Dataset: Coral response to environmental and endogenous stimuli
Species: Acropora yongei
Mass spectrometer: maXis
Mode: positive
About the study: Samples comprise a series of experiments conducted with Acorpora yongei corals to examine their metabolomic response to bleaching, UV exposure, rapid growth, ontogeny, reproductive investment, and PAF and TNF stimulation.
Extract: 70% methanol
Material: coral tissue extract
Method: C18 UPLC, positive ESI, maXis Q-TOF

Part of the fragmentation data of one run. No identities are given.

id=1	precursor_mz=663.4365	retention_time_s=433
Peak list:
140.1462 | 14.9
184.0714 | 100.0
185.0775 | 26.1
191.0671 | 21.4
197.2174 | 14.2
203.0990 | 15.8
226.9522 | 17.5
264.1041 | 16.5
280.9129 | 14.9
288.9224 | 15.2
324.1548 | 17.2
336.1928 | 17.2
338.1296 | 19.1
340.0976 | 18.2
346.8917 | 15.2
359.2541 | 19.1
365.2616 | 13.9
372.8983 | 13.9
410.7594 | 16.8
420.8723 | 15.5
508.1615 | 16.8
549.8299 | 14.9
563.3612 | 13.9
574.3829 | 16.8
589.8293 | 16.2
595.2939 | 14.5
601.3449 | 15.2
602.4581 | 13.9
END

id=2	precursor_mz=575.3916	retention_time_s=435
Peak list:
107.9690 | 61.6
145.9923 | 76.7
146.9847 | 45.4
155.1811 | 44.4
158.9597 | 45.4
184.0763 | 63.6
184.1006 | 62.6
247.9391 | 48.5
265.0851 | 63.6
279.0150 | 45.4
279.1480 | 56.5
288.9552 | 52.5
309.1721 | 48.5
309.8793 | 55.5
315.2308 | 52.5
319.2612 | 45.4
336.9305 | 49.5
340.8616 | 61.6
354.3036 | 55.5
363.2449 | 63.6
413.1347 | 52.5
440.2805 | 50.5
447.2861 | 51.5
462.3742 | 55.5
467.2527 | 48.5
501.3387 | 48.5
515.3139 | 100.0
573.6489 | 67.6
END

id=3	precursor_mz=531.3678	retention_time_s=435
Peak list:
104.1062 | 71.0
128.0817 | 67.1
158.9595 | 57.9
173.0596 | 85.6
194.9379 | 67.1
231.0941 | 60.5
250.9093 | 48.7
260.9377 | 68.5
306.8598 | 71.0
315.1142 | 59.2
329.1222 | 53.9
330.8286 | 47.4
333.2074 | 64.5
333.2837 | 44.7
335.2157 | 46.1
403.2156 | 48.7
405.2002 | 75.0
408.3752 | 43.4
430.9473 | 61.9
435.3003 | 50.0
436.3265 | 67.1
443.3593 | 56.6
467.3086 | 65.8
472.3730 | 50.0
474.3151 | 100.0
485.3200 | 77.7
496.3337 | 67.1
529.3240 | 71.0
END

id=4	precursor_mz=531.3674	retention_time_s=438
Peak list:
104.1082 | 96.8
107.9731 | 57.4
123.1149 | 78.7
132.0878 | 82.0
143.0805 | 75.4
158.9647 | 73.8
173.0282 | 100.0
184.0654 | 57.4
189.1163 | 91.8
194.9351 | 59.0
211.1209 | 80.3
231.1787 | 90.2
251.1268 | 98.3
262.9314 | 72.1
265.1077 | 57.4
277.1100 | 60.7
286.8986 | 62.3
303.1547 | 55.7
310.9171 | 70.5
331.0746 | 50.8
337.1788 | 68.9
342.9074 | 67.2
387.0051 | 93.5
401.2358 | 59.0
402.2610 | 77.1
448.3009 | 70.5
528.4771 | 85.3
529.3605 | 85.3
END

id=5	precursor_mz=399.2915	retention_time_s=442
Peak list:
97.9658 | 82.9
144.0775 | 54.3
144.1086 | 71.4
151.1422 | 74.3
189.1303 | 52.9
200.9496 | 91.5
207.0953 | 100.0
267.8957 | 24.3
284.0611 | 60.0
297.1353 | 51.4
301.1212 | 94.3
301.1799 | 68.6
304.8972 | 55.8
305.8780 | 75.8
307.8896 | 75.8
318.2029 | 52.9
352.3551 | 74.3
354.2667 | 61.5
355.0500 | 48.6
358.4368 | 55.8
396.3482 | 58.6
397.1529 | 61.5
397.2719 | 81.5
END

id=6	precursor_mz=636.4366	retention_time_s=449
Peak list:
97.9893 | 14.0
161.1362 | 12.7
169.1987 | 27.9
184.0725 | 100.0
185.0685 | 11.6
198.0791 | 12.4
213.9788 | 14.7
226.9532 | 21.7
228.9599 | 12.4
249.1595 | 18.6
254.1889 | 17.8
265.9508 | 15.8
304.1499 | 14.7
313.0825 | 11.4
334.1852 | 11.4
350.8878 | 11.4
411.1951 | 15.0
419.3222 | 14.5
424.0301 | 12.9
525.3431 | 11.9
533.0528 | 20.2
539.3571 | 12.9
539.3987 | 16.0
621.3271 | 12.4
621.3618 | 12.1
633.4902 | 14.5
634.4451 | 14.0
634.4851 | 17.6
END

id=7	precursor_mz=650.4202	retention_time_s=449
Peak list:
105.0790 | 18.0
165.0898 | 18.9
184.0724 | 100.0
184.9791 | 16.0
185.0912 | 19.5
207.1006 | 15.1
209.9831 | 16.6
214.1040 | 15.7
226.9550 | 31.4
238.0985 | 15.1
242.9722 | 15.4
243.9410 | 14.2
249.1564 | 16.6
253.0954 | 17.5
294.9398 | 14.8
337.1020 | 19.8
368.1122 | 17.5
385.2335 | 16.6
390.3047 | 17.7
395.0529 | 18.3
450.2708 | 16.6
467.3770 | 44.7
549.2933 | 15.7
582.7938 | 16.3
634.3972 | 14.8
639.2788 | 14.8
648.3024 | 14.8
650.4277 | 16.3
END

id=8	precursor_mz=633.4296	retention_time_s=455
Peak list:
104.1062 | 44.1
184.0710 | 100.0
217.1228 | 29.4
224.0808 | 30.1
226.9505 | 28.0
227.9549 | 25.9
243.0002 | 32.2
270.9496 | 35.7
309.2210 | 35.0
310.8926 | 35.0
319.1722 | 27.3
333.2255 | 44.8
337.2885 | 31.5
357.9277 | 25.9
362.9262 | 30.8
395.3220 | 28.0
413.2682 | 26.6
418.2309 | 30.8
424.3418 | 31.5
484.2595 | 30.8
494.8362 | 25.9
518.8361 | 31.5
519.3032 | 36.4
541.2585 | 30.8
545.3267 | 38.4
567.3315 | 32.9
571.3156 | 30.8
631.4234 | 32.2
END

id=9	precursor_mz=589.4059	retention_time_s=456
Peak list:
129.9921 | 75.4
172.9577 | 78.4
184.0764 | 81.6
206.0882 | 100.0
211.0258 | 80.0
215.0242 | 90.8
247.0877 | 78.4
256.2527 | 72.3
269.1282 | 83.1
305.9160 | 90.8
317.1243 | 69.2
319.2578 | 53.8
333.2767 | 87.7
335.2524 | 69.2
349.2424 | 58.5
380.9492 | 72.3
411.3571 | 56.9
420.2565 | 53.8
437.2960 | 92.3
465.3578 | 97.0
467.2057 | 60.0
505.3978 | 66.1
507.3325 | 86.1
531.3547 | 56.9
554.3571 | 60.0
561.3278 | 55.4
573.3729 | 64.6
587.4140 | 87.7
END

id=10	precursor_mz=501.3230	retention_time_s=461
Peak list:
147.0862 | 72.8
158.9624 | 100.0
161.0569 | 49.4
185.0092 | 58.5
226.9518 | 57.2
234.0900 | 41.6
257.0689 | 70.2
266.0778 | 46.8
289.1483 | 74.1
305.1542 | 78.0
315.1604 | 55.9
322.2590 | 54.5
323.0562 | 66.2
353.1249 | 57.2
358.9077 | 87.0
366.9796 | 67.6
371.1622 | 35.1
387.8635 | 90.9
400.8138 | 40.3
411.2643 | 64.9
439.3127 | 61.1
447.3244 | 42.9
451.2221 | 76.7
462.1350 | 28.6
469.0530 | 57.2
475.2152 | 45.5
475.3106 | 68.9
484.3388 | 75.4
END

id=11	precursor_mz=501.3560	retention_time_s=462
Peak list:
90.9726 | 52.1
105.1098 | 69.9
120.0845 | 65.8
137.0584 | 60.3
149.0574 | 80.9
152.0684 | 75.4
155.0326 | 61.7
158.9637 | 100.0
162.9949 | 86.3
182.0838 | 75.4
200.9580 | 45.2
203.1050 | 56.2
220.1482 | 87.7
223.0901 | 80.9
226.9536 | 78.1
241.0716 | 50.7
250.9317 | 48.0
275.1263 | 78.1
304.9145 | 65.8
309.0639 | 74.0
350.8921 | 52.1
367.2847 | 45.2
387.1388 | 60.3
435.3340 | 63.0
457.3073 | 49.4
482.3875 | 67.1
485.3293 | 58.9
497.3502 | 65.8
END

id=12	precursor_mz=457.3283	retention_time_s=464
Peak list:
131.0858 | 46.7
137.0630 | 59.8
140.0757 | 64.5
158.9649 | 48.6
161.0923 | 41.1
164.9366 | 38.3
180.9523 | 25.2
183.1380 | 58.9
203.1901 | 55.1
230.9219 | 22.4
245.1489 | 58.9
269.0368 | 28.0
289.0265 | 47.6
304.1955 | 30.8
331.2126 | 100.0
333.2150 | 29.0
337.1135 | 41.1
344.1399 | 25.2
367.2503 | 29.9
379.1607 | 48.6
387.2484 | 44.8
408.2992 | 33.6
410.2076 | 19.6
455.2429 | 30.8
455.2981 | 34.6
455.4892 | 33.6
END

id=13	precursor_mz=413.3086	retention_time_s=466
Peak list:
109.1011 | 78.7
119.0833 | 50.0
129.9852 | 67.5
137.1351 | 60.0
173.1277 | 63.7
180.9869 | 72.5
184.0708 | 85.0
186.1042 | 67.5
193.1554 | 57.5
194.9379 | 55.0
212.1315 | 41.2
218.8241 | 38.7
239.0855 | 83.8
241.1548 | 56.2
242.2036 | 41.2
243.1399 | 57.5
254.1415 | 55.0
259.2014 | 41.2
281.1433 | 58.7
295.1861 | 76.3
297.0629 | 40.0
313.2148 | 55.0
314.2422 | 61.2
328.9128 | 51.2
331.2095 | 73.7
339.2212 | 63.7
361.1391 | 100.0
411.3205 | 53.7
END

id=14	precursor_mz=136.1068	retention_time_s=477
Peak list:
94.0638 | 21.7
104.0473 | 19.0
106.0641 | 57.6
115.0503 | 15.2
118.0604 | 13.5
119.0755 | 16.9
120.0812 | 66.2
121.0889 | 100.0
121.1246 | 5.5
122.0927 | 33.4
124.0730 | 22.4
134.0942 | 34.5
END

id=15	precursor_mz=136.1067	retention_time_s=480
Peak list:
106.0631 | 27.6
107.9527 | 4.7
119.0857 | 16.3
120.0825 | 33.3
121.0888 | 100.0
122.0928 | 12.1
134.0954 | 24.8
END

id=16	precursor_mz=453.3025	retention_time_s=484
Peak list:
81.0737 | 100.0
107.0795 | 75.3
110.9735 | 67.5
149.1008 | 52.0
151.0830 | 53.2
171.0572 | 62.3
182.0861 | 55.8
187.0201 | 77.9
195.0621 | 74.0
239.0544 | 58.4
269.1538 | 55.8
269.2942 | 36.4
298.1233 | 39.0
299.0071 | 26.0
303.1925 | 59.7
377.2943 | 71.4
411.2513 | 63.7
418.3363 | 35.1
436.3176 | 68.9
449.2955 | 40.3
450.4056 | 50.6
450.4901 | 20.8
END

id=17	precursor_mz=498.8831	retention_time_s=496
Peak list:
105.0218 | 47.2
121.0654 | 44.4
123.1148 | 43.5
127.0364 | 45.4
129.0519 | 58.3
158.9596 | 45.4
177.0829 | 46.3
179.0707 | 45.4
201.0591 | 49.1
205.1574 | 64.8
211.1381 | 65.7
219.0665 | 42.6
220.0620 | 43.5
223.0598 | 46.3
226.9505 | 90.7
245.1140 | 47.2
248.1456 | 51.9
363.1496 | 53.7
380.2806 | 51.9
381.2203 | 48.1
397.2945 | 46.3
406.3061 | 45.4
430.9177 | 42.6
431.2607 | 50.9
438.2902 | 42.6
473.3090 | 47.2
481.3509 | 43.5
497.3463 | 100.0
END

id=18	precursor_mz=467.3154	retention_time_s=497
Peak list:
97.1027 | 64.4
107.9710 | 63.2
121.1004 | 47.1
133.0643 | 57.5
133.0983 | 78.1
153.0882 | 47.1
163.0732 | 56.3
177.0882 | 60.9
180.0749 | 73.6
181.0483 | 50.6
191.0670 | 63.2
194.9329 | 100.0
201.0253 | 62.1
217.0288 | 51.7
223.0985 | 46.0
223.9644 | 79.3
247.0184 | 47.1
253.1364 | 59.7
262.9283 | 55.2
267.1431 | 52.8
286.3121 | 52.8
287.0230 | 46.0
331.0816 | 48.3
363.2521 | 62.1
377.2016 | 60.9
443.1996 | 56.3
465.2410 | 65.5
465.3062 | 49.4
END

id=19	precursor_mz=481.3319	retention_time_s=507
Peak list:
105.0668 | 83.6
119.0462 | 70.1
129.0713 | 85.1
131.0833 | 70.1
135.0779 | 64.2
145.0631 | 59.7
145.1014 | 82.1
159.0801 | 59.7
165.0770 | 67.2
177.0804 | 65.7
179.0669 | 100.0
193.1165 | 73.2
205.0863 | 65.7
214.0778 | 70.1
218.0856 | 85.1
239.0883 | 85.1
262.9216 | 88.1
279.1944 | 74.6
293.1447 | 59.7
293.7481 | 65.7
295.1483 | 68.6
310.9275 | 92.5
314.2314 | 92.5
341.2409 | 85.1
343.2022 | 67.2
376.2515 | 71.7
463.3357 | 68.6
479.3475 | 76.1
END

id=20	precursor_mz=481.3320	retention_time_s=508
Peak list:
105.0709 | 58.5
120.9320 | 48.9
133.0677 | 65.9
135.1197 | 77.6
138.0572 | 63.9
141.0689 | 65.9
145.1111 | 60.6
159.0816 | 53.2
167.0312 | 63.9
167.1059 | 53.2
175.0735 | 47.9
192.1085 | 51.1
193.0862 | 57.5
195.1380 | 47.9
210.0813 | 47.9
223.0958 | 74.5
238.1048 | 60.6
239.0239 | 60.6
251.0197 | 72.3
341.2348 | 58.5
417.3929 | 48.9
419.2694 | 65.9
419.3580 | 100.0
437.7993 | 53.2
463.3233 | 60.6
463.3546 | 83.0
479.2621 | 60.6
479.3258 | 84.0
END

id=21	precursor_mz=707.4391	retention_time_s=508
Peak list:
152.0485 | 19.0
153.0465 | 22.5
169.1237 | 21.4
182.0970 | 22.5
194.0941 | 22.1
216.9264 | 22.5
240.0619 | 21.4
279.0150 | 23.9
303.1166 | 19.4
305.1365 | 25.3
331.0783 | 20.8
349.2719 | 19.7
389.1497 | 19.7
391.3246 | 29.1
444.3488 | 20.4
459.3280 | 19.4
489.3090 | 26.0
503.3261 | 33.2
504.3384 | 20.4
517.3678 | 19.4
536.2881 | 20.8
539.3295 | 21.8
575.3661 | 21.1
576.4120 | 19.7
637.2930 | 23.9
668.4316 | 21.1
689.4431 | 29.1
705.4586 | 100.0
END

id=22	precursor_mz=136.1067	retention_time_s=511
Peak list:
92.0501 | 13.5
106.0643 | 36.3
106.1304 | 13.3
107.0612 | 20.9
107.0797 | 19.0
120.0797 | 45.0
121.0879 | 100.0
122.0903 | 13.8
134.0960 | 17.1
136.1105 | 36.9
END

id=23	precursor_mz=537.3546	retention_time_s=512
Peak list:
101.0587 | 26.2
123.0400 | 34.0
128.9889 | 38.7
133.1009 | 35.6
153.0590 | 25.7
161.0544 | 27.2
173.0912 | 30.9
179.0698 | 27.8
181.0465 | 29.3
195.0854 | 27.8
195.1132 | 27.8
200.9528 | 37.7
201.1216 | 26.2
215.0693 | 33.5
267.1436 | 30.9
275.0833 | 26.2
319.2650 | 26.2
320.2259 | 35.6
360.1530 | 28.3
391.0172 | 29.8
444.3577 | 27.2
447.3497 | 36.1
449.3345 | 33.0
459.2944 | 26.7
499.3360 | 28.8
513.3391 | 29.8
519.3641 | 53.4
535.3594 | 100.0
END

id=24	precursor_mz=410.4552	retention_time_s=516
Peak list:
56.0170 | 34.1
125.0567 | 60.2
127.0722 | 50.0
128.1536 | 72.7
135.0408 | 39.8
139.0033 | 63.7
169.0484 | 31.8
171.0961 | 62.5
184.8868 | 54.5
200.9546 | 48.9
208.9402 | 88.6
209.1272 | 63.7
214.2464 | 30.7
215.9657 | 70.5
223.0567 | 75.0
224.2085 | 53.4
234.2233 | 65.9
235.0495 | 100.0
242.2836 | 50.0
243.2915 | 77.3
249.2472 | 61.4
263.0407 | 28.4
263.0923 | 45.5
296.1574 | 46.6
403.8905 | 51.1
407.7835 | 42.1
408.2659 | 40.9
END

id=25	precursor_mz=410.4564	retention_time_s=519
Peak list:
121.0607 | 94.6
131.0875 | 50.7
137.1300 | 64.4
139.0711 | 71.3
149.0178 | 52.1
149.0591 | 78.1
151.0435 | 85.0
153.0533 | 56.2
159.1147 | 78.1
167.0744 | 63.0
169.0558 | 50.7
170.0068 | 100.0
178.0133 | 80.8
186.2257 | 68.5
217.1044 | 60.3
219.0618 | 48.0
237.1069 | 48.0
242.2782 | 93.2
243.2072 | 79.5
263.0595 | 71.3
270.3080 | 53.4
291.1946 | 49.3
293.2358 | 71.3
391.2082 | 46.6
392.3190 | 74.0
405.2668 | 57.5
407.3126 | 48.0
408.3978 | 49.3
END

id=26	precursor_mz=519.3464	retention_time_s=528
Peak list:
97.0384 | 28.3
119.0574 | 22.2
125.0728 | 21.7
136.0817 | 38.2
153.0518 | 33.5
156.1423 | 27.8
173.0914 | 25.9
175.0370 | 25.9
177.0094 | 30.6
177.0835 | 25.0
211.0492 | 22.6
217.0910 | 23.6
232.0534 | 25.5
245.0806 | 21.2
259.1411 | 23.6
277.1008 | 34.9
373.2437 | 22.2
389.3155 | 24.1
401.3484 | 24.1
434.3426 | 25.5
451.2987 | 25.9
457.3222 | 25.0
457.3733 | 21.7
460.3489 | 22.2
461.3059 | 21.2
501.3442 | 21.7
503.3291 | 28.3
517.3509 | 100.0
END

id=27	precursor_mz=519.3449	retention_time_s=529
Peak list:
135.0022 | 50.5
145.0637 | 59.8
150.1361 | 69.1
159.0783 | 54.6
159.1184 | 52.6
201.1250 | 61.9
203.0743 | 54.6
207.1530 | 46.4
211.0900 | 57.7
248.9972 | 66.0
275.1302 | 54.6
277.0681 | 56.7
284.2126 | 51.5
297.1359 | 51.5
361.1592 | 56.7
379.2819 | 46.4
380.3058 | 47.4
382.3036 | 48.4
401.2590 | 55.7
402.2699 | 60.8
418.3139 | 50.5
450.3148 | 47.4
451.3417 | 50.5
453.2929 | 59.8
476.3805 | 54.6
501.3004 | 51.5
517.3765 | 100.0
517.4235 | 47.4
END

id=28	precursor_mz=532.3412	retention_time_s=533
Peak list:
108.0479 | 66.0
128.9551 | 58.5
138.0576 | 48.1
147.0501 | 55.7
159.9628 | 48.1
161.0192 | 53.8
197.0391 | 48.1
207.0621 | 52.8
245.1211 | 53.8
245.1866 | 49.1
273.0739 | 52.8
278.2914 | 50.9
319.2263 | 66.0
327.2301 | 57.5
368.2010 | 44.4
403.3061 | 47.2
431.3118 | 45.3
455.2987 | 50.9
459.3418 | 48.1
463.3438 | 44.4
465.3565 | 53.8
466.3087 | 100.0
466.3457 | 58.5
474.3528 | 47.2
485.3222 | 97.2
489.3498 | 44.4
529.3129 | 53.8
530.3960 | 55.7
END

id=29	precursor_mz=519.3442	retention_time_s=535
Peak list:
125.0569 | 46.7
133.1030 | 42.5
149.1009 | 65.0
165.0489 | 46.7
187.0800 | 49.1
191.0699 | 40.0
193.1193 | 42.5
218.1268 | 39.2
231.0576 | 45.8
266.9969 | 40.0
315.2766 | 40.8
319.1898 | 46.7
330.2603 | 43.3
363.2788 | 42.5
403.3473 | 37.5
410.8037 | 48.3
429.3167 | 37.5
431.3024 | 46.7
447.2900 | 53.3
449.3220 | 74.2
451.3364 | 61.7
455.2760 | 52.5
458.2706 | 41.7
473.3551 | 85.8
475.2969 | 38.3
499.3422 | 41.7
516.3140 | 44.2
517.3464 | 100.0
END

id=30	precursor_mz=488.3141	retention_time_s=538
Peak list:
113.0615 | 63.5
139.1474 | 43.3
149.0191 | 45.2
165.0958 | 47.1
179.0652 | 67.3
181.0895 | 59.6
185.0992 | 42.3
209.1142 | 44.2
216.9265 | 84.6
217.9370 | 60.6
245.1342 | 59.6
309.1071 | 54.8
311.3013 | 43.3
314.1696 | 60.6
362.2725 | 43.3
389.2969 | 57.7
392.2790 | 44.2
416.2979 | 54.8
419.1900 | 51.9
419.3156 | 89.4
421.2870 | 57.7
421.3293 | 100.0
422.3394 | 46.2
459.3203 | 48.1
485.3205 | 88.5
485.3941 | 44.2
486.3047 | 80.8
486.3423 | 42.3
END

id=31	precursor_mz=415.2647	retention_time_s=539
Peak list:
107.0492 | 25.8
111.0841 | 33.0
125.0550 | 26.8
125.0706 | 20.6
125.0951 | 18.0
129.0704 | 20.6
133.0598 | 20.1
133.0988 | 33.0
134.1017 | 23.7
135.0760 | 48.4
136.0817 | 24.7
143.0689 | 52.1
150.1250 | 71.6
151.1251 | 20.1
155.1039 | 32.5
173.0181 | 33.0
173.1359 | 22.2
191.0294 | 100.0
218.1950 | 20.1
287.1285 | 17.5
291.2167 | 24.7
305.2439 | 24.2
306.2489 | 35.0
357.1646 | 25.8
371.2509 | 33.0
397.2602 | 18.5
410.1194 | 13.9
413.3581 | 30.4
END

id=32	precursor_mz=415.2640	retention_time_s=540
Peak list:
125.0600 | 100.0
135.0413 | 53.2
135.0713 | 28.2
138.0972 | 36.3
143.0760 | 35.5
143.8316 | 29.8
150.1224 | 42.7
151.1299 | 41.9
155.1045 | 51.6
161.1656 | 58.0
172.1239 | 27.4
173.0154 | 39.5
191.0266 | 76.6
192.0261 | 46.8
245.0431 | 29.8
259.2435 | 29.8
301.2179 | 41.1
305.2442 | 33.1
324.1412 | 16.9
331.2781 | 16.1
359.2285 | 25.8
END

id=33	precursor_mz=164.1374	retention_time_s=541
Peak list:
105.0732 | 14.8
107.0695 | 13.8
119.0726 | 11.7
120.0833 | 29.9
121.0723 | 18.2
121.0920 | 14.0
134.0963 | 56.1
135.1042 | 100.0
136.1026 | 9.9
145.0706 | 10.4
146.0776 | 16.6
146.0983 | 13.5
148.1114 | 16.6
149.1190 | 23.9
END

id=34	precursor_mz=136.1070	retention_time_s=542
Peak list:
91.0578 | 9.7
94.0425 | 7.8
94.0657 | 8.2
104.0554 | 8.5
106.0655 | 33.0
107.0733 | 9.5
118.0657 | 15.4
120.0804 | 31.8
120.8334 | 5.7
121.0892 | 100.0
122.0914 | 8.9
123.1038 | 11.4
133.0869 | 5.1
134.0992 | 30.9
END

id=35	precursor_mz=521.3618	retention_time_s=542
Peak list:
105.0362 | 24.0
141.0145 | 19.4
147.1221 | 24.8
171.0755 | 24.0
177.0539 | 22.7
207.1005 | 20.2
207.1291 | 26.4
213.0976 | 19.4
213.9962 | 31.0
225.1066 | 22.7
276.9608 | 25.6
317.1947 | 28.1
319.2502 | 21.1
387.2947 | 23.1
431.3343 | 19.4
445.3223 | 19.8
456.3553 | 24.4
457.3676 | 20.2
458.3642 | 24.8
471.3394 | 23.5
477.3469 | 30.6
489.2999 | 20.2
501.3918 | 26.4
503.3534 | 22.3
503.3601 | 30.6
504.3678 | 36.8
510.3889 | 20.2
519.3632 | 100.0
END

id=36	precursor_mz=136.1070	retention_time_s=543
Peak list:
91.0555 | 9.9
94.0643 | 16.2
103.0525 | 9.4
106.0636 | 36.8
117.0546 | 9.9
119.0767 | 10.9
120.0792 | 53.4
121.0873 | 100.0
122.0849 | 8.1
127.1660 | 3.2
133.0886 | 7.8
134.0960 | 25.3
136.1100 | 38.0
END

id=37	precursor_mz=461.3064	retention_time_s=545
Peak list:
119.0851 | 81.4
132.0921 | 90.0
140.0799 | 67.1
149.0909 | 75.7
161.0664 | 48.6
171.1012 | 68.6
173.1011 | 100.0
175.1205 | 70.0
193.0829 | 94.3
199.0995 | 81.4
201.0927 | 60.0
207.0944 | 60.0
219.1033 | 58.6
233.1127 | 25.7
239.0848 | 61.4
273.1317 | 84.3
331.1934 | 72.9
331.2513 | 67.1
401.1978 | 50.0
419.2928 | 61.4
420.3122 | 38.6
445.2669 | 67.1
457.7543 | 25.7
459.3110 | 58.6
459.3823 | 65.7
END

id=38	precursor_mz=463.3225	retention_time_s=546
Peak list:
90.9724 | 60.5
121.0326 | 46.5
121.0633 | 48.8
134.0668 | 61.6
135.0757 | 47.7
137.0209 | 51.2
161.0491 | 52.3
161.0996 | 54.6
163.0733 | 65.1
177.1254 | 77.9
209.0843 | 63.9
222.0535 | 51.2
223.0927 | 61.6
238.1569 | 46.5
243.2794 | 47.7
263.1508 | 47.7
264.1978 | 51.2
264.9003 | 60.5
393.2511 | 47.7
418.3285 | 50.0
419.3100 | 72.1
424.3129 | 51.2
425.3447 | 100.0
433.6698 | 58.2
445.3728 | 51.2
447.3279 | 65.1
461.3217 | 100.0
461.3667 | 62.8
END

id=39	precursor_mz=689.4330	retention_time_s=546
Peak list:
128.9525 | 14.3
133.0227 | 14.5
177.7803 | 15.3
237.1383 | 14.7
249.1608 | 13.0
251.0826 | 12.1
257.0781 | 13.2
301.1793 | 12.5
303.1165 | 13.6
307.2607 | 15.1
322.1907 | 13.4
332.1087 | 15.3
346.1211 | 17.9
347.1347 | 13.4
391.3148 | 19.4
419.2570 | 12.3
459.3459 | 17.9
464.3403 | 17.2
471.3426 | 13.4
489.3793 | 13.4
499.3575 | 14.7
501.3542 | 15.3
615.4181 | 17.4
622.3842 | 13.6
631.3981 | 12.3
671.4367 | 12.8
673.4636 | 13.0
687.4791 | 100.0
END

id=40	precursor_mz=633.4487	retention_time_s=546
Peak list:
92.0595 | 17.9
131.0606 | 19.8
139.0762 | 18.2
146.0643 | 20.1
155.0695 | 21.1
158.9630 | 34.6
175.0734 | 22.3
177.1387 | 19.5
199.1309 | 17.9
208.9462 | 19.2
223.1314 | 17.6
226.9488 | 100.0
278.1479 | 17.9
284.1745 | 19.5
294.9348 | 24.2
297.0833 | 22.0
334.1997 | 18.6
362.9284 | 21.1
403.3193 | 17.6
405.3311 | 31.5
496.2980 | 18.6
497.3094 | 19.8
565.4111 | 22.0
571.3630 | 18.9
630.4933 | 18.6
631.3632 | 30.8
631.4399 | 24.8
631.4547 | 37.8
END

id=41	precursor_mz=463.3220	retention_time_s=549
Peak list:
111.0425 | 71.8
121.0302 | 75.3
135.0777 | 58.8
145.1011 | 57.6
159.1852 | 62.3
163.0755 | 58.8
190.9182 | 40.0
193.1188 | 64.7
203.1042 | 76.5
225.9968 | 40.0
247.0899 | 75.3
335.1856 | 18.8
347.1912 | 57.6
357.1177 | 28.2
359.2533 | 43.5
363.2818 | 37.6
419.3172 | 38.8
429.2860 | 77.6
445.9390 | 49.4
458.7127 | 60.0
459.3011 | 30.6
460.9191 | 22.4
461.3140 | 100.0
461.3977 | 41.2
END

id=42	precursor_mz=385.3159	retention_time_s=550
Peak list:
95.0487 | 5.4
97.0645 | 5.4
98.0680 | 3.6
112.1211 | 3.5
113.0598 | 4.6
115.0737 | 16.2
125.0593 | 100.0
126.0625 | 5.2
127.0635 | 5.1
127.0840 | 5.4
143.0687 | 17.6
144.0736 | 8.7
145.0773 | 5.0
161.0822 | 5.0
163.0834 | 4.6
197.0803 | 3.4
296.3356 | 3.4
324.3086 | 4.4
340.3469 | 3.5
383.3410 | 3.6
END

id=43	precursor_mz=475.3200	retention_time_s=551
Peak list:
115.0566 | 17.7
135.0038 | 25.6
179.0294 | 26.8
181.0830 | 20.9
185.0845 | 18.9
200.9503 | 16.1
202.1215 | 20.5
213.1033 | 22.0
231.0998 | 18.9
249.0748 | 18.5
269.0656 | 19.3
287.2354 | 22.0
305.2369 | 25.2
346.1578 | 16.1
355.2177 | 20.9
362.1992 | 18.9
363.1685 | 24.8
406.2980 | 28.4
407.3181 | 30.7
408.3344 | 20.1
429.2968 | 100.0
430.3024 | 20.5
459.3444 | 36.2
460.2235 | 16.1
460.3345 | 26.0
472.2988 | 26.0
473.3155 | 59.1
473.3249 | 20.1
END

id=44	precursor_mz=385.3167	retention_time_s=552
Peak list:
97.0650 | 13.1
98.0701 | 6.5
99.0442 | 3.0
109.0969 | 5.7
111.0437 | 11.0
115.0777 | 7.6
116.1566 | 3.3
117.0657 | 7.0
124.1218 | 10.3
125.0599 | 100.0
125.0859 | 8.9
126.0645 | 29.6
140.9579 | 5.5
143.0701 | 48.3
144.0726 | 6.9
169.1911 | 7.5
232.1209 | 5.2
267.2866 | 6.9
324.3092 | 5.0
325.1233 | 4.6
325.9671 | 3.0
383.3105 | 8.8
END

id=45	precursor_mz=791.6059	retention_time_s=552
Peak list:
125.0637 | 4.2
183.0867 | 4.6
184.0723 | 16.8
226.9506 | 4.5
268.9290 | 4.2
273.1029 | 4.6
275.0831 | 4.3
331.1473 | 4.2
364.1331 | 4.3
393.2981 | 21.8
394.2971 | 7.5
405.2973 | 10.7
407.3119 | 100.0
408.3147 | 30.2
409.2722 | 5.1
413.2740 | 6.4
414.2642 | 4.4
419.3116 | 20.8
420.3584 | 4.9
421.2782 | 7.1
421.3328 | 11.9
423.2250 | 4.2
429.2923 | 4.2
430.2825 | 4.4
522.5966 | 5.0
535.3531 | 4.9
677.3993 | 4.8
789.5098 | 6.0
END

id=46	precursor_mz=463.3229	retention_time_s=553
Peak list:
111.0052 | 67.0
131.0540 | 61.7
136.0816 | 79.8
145.9877 | 63.8
163.0762 | 53.2
177.0898 | 51.0
185.0959 | 67.0
190.0921 | 63.8
205.0782 | 38.3
249.1757 | 68.0
253.1434 | 41.5
307.2194 | 22.3
363.2947 | 44.7
375.3148 | 39.4
393.3010 | 100.0
394.3010 | 100.0
403.3281 | 46.8
407.1972 | 45.7
407.3268 | 45.7
419.3409 | 29.8
420.3547 | 80.8
425.3228 | 36.2
437.0881 | 46.8
447.3498 | 51.0
456.9134 | 33.0
460.3059 | 35.1
461.3145 | 41.5
461.3526 | 30.8
END

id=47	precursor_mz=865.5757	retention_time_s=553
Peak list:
121.0328 | 4.7
221.9768 | 4.3
228.9393 | 4.2
321.0812 | 4.6
391.1521 | 4.7
393.2962 | 78.1
393.3560 | 4.9
394.3008 | 23.3
404.9083 | 4.3
405.3276 | 9.6
413.2676 | 7.6
417.3325 | 4.5
419.2985 | 4.2
437.3170 | 4.2
441.1752 | 4.3
465.3237 | 4.6
465.3580 | 7.1
474.3235 | 4.4
476.3413 | 5.3
477.3521 | 4.6
479.3370 | 4.4
485.3170 | 5.7
495.2987 | 100.0
495.3687 | 6.1
496.3009 | 36.3
497.3091 | 5.6
550.0455 | 4.1
595.2976 | 5.0
END

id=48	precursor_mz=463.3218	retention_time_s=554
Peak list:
91.0540 | 52.3
107.0445 | 58.2
109.0614 | 58.2
133.0616 | 48.8
135.0409 | 52.3
144.9911 | 57.0
155.0049 | 67.4
158.9671 | 53.5
173.0983 | 50.0
176.0806 | 51.2
179.0827 | 57.0
194.0855 | 84.9
214.2466 | 64.0
223.1282 | 57.0
239.0913 | 51.2
249.1782 | 55.8
257.1481 | 66.3
278.9482 | 59.3
360.2919 | 53.5
393.1995 | 57.0
393.2935 | 60.5
394.3053 | 100.0
418.3607 | 48.8
419.3504 | 84.9
447.3417 | 77.9
456.8441 | 53.5
461.3146 | 65.1
461.3606 | 58.2
END

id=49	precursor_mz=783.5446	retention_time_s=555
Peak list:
132.9927 | 15.5
211.0485 | 16.9
226.9536 | 38.4
267.1723 | 19.2
271.0606 | 17.5
325.1156 | 15.5
337.9354 | 16.0
341.2949 | 15.5
350.3024 | 18.1
363.2179 | 17.5
383.3312 | 24.9
393.2985 | 100.0
394.3024 | 37.0
413.2660 | 69.3
414.2643 | 35.3
417.2969 | 32.4
446.9110 | 16.0
449.3207 | 15.8
478.9220 | 16.0
529.3874 | 18.3
532.3679 | 16.0
533.3419 | 16.9
576.3922 | 17.5
577.2908 | 16.3
599.4817 | 18.3
693.3880 | 15.5
705.3402 | 16.6
717.4905 | 19.2
END

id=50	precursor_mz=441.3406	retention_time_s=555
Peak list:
93.0704 | 17.4
97.0674 | 40.9
99.0420 | 13.7
103.0488 | 17.7
105.0653 | 28.6
106.0707 | 21.4
121.0685 | 17.4
123.0817 | 14.9
125.0612 | 16.0
125.0962 | 20.6
126.0603 | 17.4
133.0639 | 34.6
136.0836 | 14.0
151.0696 | 14.6
154.0945 | 14.3
157.0857 | 16.3
163.0718 | 30.6
164.0812 | 15.7
181.0884 | 15.1
182.0887 | 14.9
199.0940 | 19.4
217.0413 | 23.7
217.1020 | 15.7
277.0071 | 14.3
284.8558 | 14.0
438.4995 | 75.7
439.3617 | 16.3
439.5089 | 100.0
END

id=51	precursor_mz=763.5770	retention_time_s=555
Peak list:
96.0115 | 8.7
158.9646 | 8.5
184.0722 | 52.5
203.0790 | 9.1
226.9498 | 21.6
242.9223 | 7.5
245.1078 | 7.7
248.0704 | 9.5
251.0793 | 8.8
299.1275 | 9.4
319.1043 | 9.9
321.1125 | 8.1
353.7227 | 9.8
377.2750 | 8.4
393.2958 | 100.0
393.3495 | 10.1
394.3033 | 14.9
394.3724 | 8.0
395.3057 | 7.5
406.3289 | 8.8
423.3211 | 7.7
446.9026 | 9.8
477.3466 | 8.1
547.4194 | 8.9
557.4012 | 9.6
631.4326 | 12.9
697.4711 | 9.2
761.4738 | 14.7
END
